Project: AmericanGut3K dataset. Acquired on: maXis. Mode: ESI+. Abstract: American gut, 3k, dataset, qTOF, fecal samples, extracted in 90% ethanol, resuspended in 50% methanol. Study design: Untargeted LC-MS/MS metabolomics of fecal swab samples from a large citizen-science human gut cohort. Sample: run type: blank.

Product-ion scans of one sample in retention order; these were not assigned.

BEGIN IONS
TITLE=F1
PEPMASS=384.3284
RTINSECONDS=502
384.330 100
338.346 18
250.226 3
339.343 3
345.330 3
364.324 3
97.099 3
77.005 3
233.116 3
341.836 3
350.951 3
279.159 2
283.172 2
341.202 2
368.384 2
85.105 2
END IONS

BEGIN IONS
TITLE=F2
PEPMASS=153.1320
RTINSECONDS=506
118.008 100
140.951 97
144.062 92
100.943 78
130.943 49
END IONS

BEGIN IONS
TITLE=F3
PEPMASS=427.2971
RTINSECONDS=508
427.299 100
253.883 10
284.059 10
175.143 9
123.045 9
302.787 7
380.758 7
425.216 7
219.042 7
210.046 7
237.105 6
159.111 6
87.040 6
121.064 6
337.196 6
355.318 6
382.331 6
265.166 6
336.331 6
425.364 6
117.087 5
125.088 5
407.108 5
424.257 5
367.135 5
425.321 5
302.295 5
319.292 5
END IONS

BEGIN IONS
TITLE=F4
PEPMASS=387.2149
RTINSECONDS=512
385.254 100
385.288 57
153.170 26
385.195 26
201.041 24
144.093 22
233.193 19
249.073 18
324.332 17
187.058 17
303.301 16
226.113 15
340.350 15
109.100 15
341.180 14
279.147 13
267.781 12
220.848 11
385.357 11
END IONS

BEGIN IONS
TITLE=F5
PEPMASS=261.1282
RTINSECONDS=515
261.131 100
114.057 8
225.195 7
179.870 6
259.120 5
236.870 5
END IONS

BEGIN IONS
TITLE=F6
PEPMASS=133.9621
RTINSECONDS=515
123.964 100
133.960 49
END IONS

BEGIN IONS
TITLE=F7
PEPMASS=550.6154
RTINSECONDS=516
298.345 100
282.275 97
493.993 78
296.259 69
372.248 53
548.048 53
265.133 50
548.524 49
360.002 47
267.125 44
283.281 44
459.239 44
490.714 43
532.470 43
360.090 42
247.211 38
264.240 38
352.948 38
548.600 38
189.161 36
309.043 36
357.192 36
433.250 36
271.194 35
299.301 35
214.082 33
519.441 33
221.046 32
END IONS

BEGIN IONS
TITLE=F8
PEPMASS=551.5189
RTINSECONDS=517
282.278 100
298.348 46
296.252 29
433.244 28
447.371 27
475.296 27
217.160 25
115.079 24
284.818 24
296.339 24
118.097 23
548.056 23
117.090 21
163.151 21
247.135 20
326.377 20
416.197 20
296.288 19
309.163 19
458.967 19
233.167 18
295.276 18
337.269 18
530.845 18
137.130 17
313.316 17
351.068 17
470.850 17
END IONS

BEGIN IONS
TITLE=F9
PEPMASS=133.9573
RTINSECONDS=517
123.964 100
133.960 58
122.971 7
END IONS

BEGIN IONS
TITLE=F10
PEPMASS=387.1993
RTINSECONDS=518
387.198 100
385.288 20
225.043 14
325.310 9
339.340 9
339.373 9
249.040 8
284.155 7
255.874 7
368.341 6
322.276 6
341.186 6
273.231 5
350.853 5
385.176 5
338.339 5
168.042 5
227.021 5
249.076 4
193.195 4
381.122 4
END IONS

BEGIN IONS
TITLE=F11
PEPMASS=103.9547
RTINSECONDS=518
103.049 100
103.008 48
END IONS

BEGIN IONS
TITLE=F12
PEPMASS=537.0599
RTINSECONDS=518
282.279 100
117.089 45
535.318 27
87.045 22
175.133 20
215.141 20
299.314 18
221.136 18
495.281 17
251.045 15
184.893 14
459.151 14
281.298 14
534.470 12
284.308 11
226.171 11
271.797 10
534.352 10
81.030 10
232.059 10
299.349 10
135.112 10
186.129 10
287.799 9
534.906 9
300.286 9
327.205 9
371.244 9
END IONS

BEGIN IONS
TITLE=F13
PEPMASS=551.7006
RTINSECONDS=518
298.346 100
282.283 88
299.349 57
423.492 56
540.888 56
548.268 53
87.045 49
159.118 49
549.905 49
550.025 44
296.227 43
220.820 40
293.209 39
317.185 38
326.043 38
351.324 38
503.414 38
240.889 36
435.272 35
535.538 35
75.040 33
195.137 33
283.283 33
437.003 33
477.039 33
546.728 33
276.120 32
545.272 32
END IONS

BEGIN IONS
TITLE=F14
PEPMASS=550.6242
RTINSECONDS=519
550.630 100
298.347 18
213.158 10
243.940 8
280.267 8
282.277 8
549.017 8
355.197 7
394.344 7
520.438 7
281.293 7
299.344 7
81.030 7
99.082 7
181.941 6
269.982 6
179.094 6
406.996 6
155.104 5
192.182 5
535.870 5
379.205 5
82.034 5
385.750 5
548.174 5
273.139 5
322.160 5
381.298 5
END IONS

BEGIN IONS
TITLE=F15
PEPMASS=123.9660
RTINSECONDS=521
123.964 100
116.975 4
83.934 4
END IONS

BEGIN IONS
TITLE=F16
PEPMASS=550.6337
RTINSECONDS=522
550.629 100
298.340 8
186.122 6
282.277 5
548.502 3
87.042 3
140.074 3
177.118 3
237.109 3
214.907 3
213.110 3
548.428 3
531.463 3
147.002 3
200.123 3
355.073 3
307.105 3
327.198 3
493.238 3
128.962 3
408.149 3
217.068 3
229.151 3
242.279 3
243.258 3
81.030 2
299.308 2
535.392 2
END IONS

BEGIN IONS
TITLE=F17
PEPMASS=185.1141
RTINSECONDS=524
185.115 100
125.959 7
140.067 6
167.101 5
END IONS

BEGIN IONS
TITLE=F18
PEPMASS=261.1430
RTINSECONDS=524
111.042 100
217.160 83
245.101 80
220.062 77
END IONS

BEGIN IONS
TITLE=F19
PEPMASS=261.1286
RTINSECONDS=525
261.132 100
256.120 9
189.106 9
213.876 8
185.057 6
END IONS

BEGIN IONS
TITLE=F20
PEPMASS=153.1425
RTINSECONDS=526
153.139 100
111.090 3
135.098 2
END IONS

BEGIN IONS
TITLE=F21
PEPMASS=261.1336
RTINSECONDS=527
261.132 100
245.098 10
92.979 9
132.985 6
242.861 5
185.135 5
END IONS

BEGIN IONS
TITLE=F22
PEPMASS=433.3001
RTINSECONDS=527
433.296 100
179.003 47
197.013 33
198.990 28
229.001 25
164.983 20
431.256 18
181.984 17
194.995 16
180.002 14
213.006 14
135.079 12
180.976 12
210.990 11
265.069 10
258.058 8
281.093 7
412.814 7
181.003 7
216.961 7
429.190 7
431.365 6
247.076 6
317.203 6
325.273 6
367.011 6
431.135 6
175.113 6
END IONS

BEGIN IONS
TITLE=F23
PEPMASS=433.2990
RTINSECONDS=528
433.298 100
179.002 35
194.996 31
198.993 13
197.007 12
180.980 12
164.985 10
228.998 8
180.000 7
281.113 6
196.975 6
165.983 5
267.088 5
166.978 5
431.267 5
213.008 5
162.970 5
249.069 4
215.015 4
431.162 4
210.985 4
123.024 3
415.211 3
214.987 3
103.048 3
181.983 3
195.992 3
198.013 3
END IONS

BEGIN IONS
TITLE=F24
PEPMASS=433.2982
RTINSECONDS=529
433.300 100
179.002 35
197.013 20
164.985 19
180.980 18
194.996 13
213.006 9
179.999 8
214.987 8
196.971 7
195.997 7
162.967 7
198.994 6
283.085 4
210.993 4
281.104 4
181.979 4
267.090 3
228.998 3
282.101 3
268.096 3
231.013 3
266.082 3
176.984 3
249.086 3
121.846 2
297.097 2
135.030 2
END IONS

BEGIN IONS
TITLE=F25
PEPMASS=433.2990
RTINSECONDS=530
433.300 100
179.001 32
194.997 16
164.986 15
197.011 15
213.007 10
210.991 6
180.983 6
267.091 5
180.001 5
249.080 5
281.108 4
263.095 4
196.979 3
195.996 3
165.984 3
198.992 3
198.012 3
297.101 3
229.002 2
351.186 2
182.957 2
183.002 2
268.096 2
166.989 2
214.988 2
215.998 1
179.956 1
END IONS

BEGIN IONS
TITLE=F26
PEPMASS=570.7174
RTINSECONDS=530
570.720 100
565.831 17
175.142 15
383.185 15
133.089 12
265.023 12
553.288 11
87.045 11
258.140 10
263.098 10
365.034 10
377.265 10
285.280 10
217.889 9
313.242 9
429.294 9
567.368 9
567.621 9
232.129 9
283.307 9
139.076 8
416.199 8
145.097 8
359.205 8
511.255 8
535.374 8
530.379 7
164.156 7
END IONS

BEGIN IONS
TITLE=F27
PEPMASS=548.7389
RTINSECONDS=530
175.133 100
298.349 60
146.112 53
117.093 50
204.153 50
296.253 31
233.173 27
546.452 23
381.298 20
381.771 20
125.939 19
200.125 19
318.312 18
324.295 18
521.244 18
81.035 16
87.040 16
338.845 16
101.094 16
495.029 16
310.248 15
263.129 15
493.275 15
195.114 14
270.206 14
204.094 14
282.291 14
473.277 14
END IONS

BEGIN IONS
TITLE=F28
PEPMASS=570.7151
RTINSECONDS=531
570.722 100
186.126 13
117.091 12
258.149 11
536.432 10
569.072 9
87.043 9
552.505 9
526.916 8
197.105 8
315.195 8
547.227 8
567.467 8
241.942 8
312.323 8
517.733 8
568.519 8
310.312 7
115.079 7
413.214 7
282.277 7
316.049 7
343.871 7
370.026 7
539.394 7
544.438 7
311.305 6
567.571 6
END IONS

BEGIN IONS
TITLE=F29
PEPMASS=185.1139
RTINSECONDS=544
185.115 100
151.930 10
149.053 7
121.968 5
144.982 4
154.168 4
119.975 3
END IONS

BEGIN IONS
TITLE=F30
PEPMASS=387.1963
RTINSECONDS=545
387.198 100
385.256 39
385.291 28
339.339 20
385.172 15
371.219 11
383.852 9
245.971 7
165.110 7
369.406 6
177.085 6
342.197 6
125.017 6
330.074 6
223.065 5
239.127 5
341.201 5
147.118 5
151.110 5
283.145 5
219.093 4
221.093 4
355.164 4
369.328 4
END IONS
